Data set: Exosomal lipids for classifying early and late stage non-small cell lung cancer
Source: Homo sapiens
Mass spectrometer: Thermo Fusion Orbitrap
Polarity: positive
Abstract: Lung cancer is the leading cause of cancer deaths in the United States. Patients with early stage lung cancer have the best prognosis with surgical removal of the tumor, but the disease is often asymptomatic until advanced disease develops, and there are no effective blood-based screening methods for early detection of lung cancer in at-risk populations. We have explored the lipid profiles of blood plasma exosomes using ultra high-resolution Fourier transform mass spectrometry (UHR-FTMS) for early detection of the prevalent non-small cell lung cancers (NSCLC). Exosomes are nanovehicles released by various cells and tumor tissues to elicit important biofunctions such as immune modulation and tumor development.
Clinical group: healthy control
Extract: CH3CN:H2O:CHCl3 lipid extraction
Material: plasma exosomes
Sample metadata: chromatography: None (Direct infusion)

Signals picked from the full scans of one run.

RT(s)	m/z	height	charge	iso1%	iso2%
58	923.789	1.4e6	1	27	-
58	703.575	1.0e6	1	47	-
58	671.574	7.6e5	1	50	-
58	868.739	6.7e5	1	65	-
58	794.723	4.1e5	1	58	-
58	927.741	3.5e5	1	65	-
58	834.755	3.4e5	-	-	-
58	173.449	2.9e5	-	-	-
58	649.094	2.7e5	-	-	-
58	929.757	2.4e5	-	-	-
58	811.669	2.3e5	-	-	-
58	605.067	2.2e5	3	118	-
58	732.554	2.2e5	-	-	-
58	792.590	1.6e5	-	-	-
58	1214.098	1.5e5	-	-	-
58	751.562	1.5e5	-	-	-
58	931.772	1.4e5	-	-	-
58	774.601	1.3e5	-	-	-
58	900.713	1.2e5	-	-	-
58	649.762	1.2e5	-	-	-
64	203.086	4.9e5	-	-	-
64	693.454	1.5e5	-	-	-
75	930.760	1.6e5	-	-	-
75	641.512	1.5e5	-	-	-
80	901.805	4.7e6	-	-	-
80	903.741	8.0e5	-	-	-
80	692.634	9.5e4	-	-	-
91	548.504	2.1e5	1	47	-
91	790.623	9.4e4	-	-	-
91	873.694	9.2e4	-	-	-
96	930.848	3.5e5	-	-	-
96	907.850	2.2e5	-	-	-
96	746.570	8.9e4	-	-	-
96	893.757	8.1e4	-	-	-
101	881.835	1.3e5	-	-	-
101	708.130	9.3e4	-	-	-
101	865.726	7.9e4	-	-	-
112	903.741	8.6e5	-	-	-
118	853.726	8.0e5	-	-	-
118	200.165	9.9e4	-	-	-
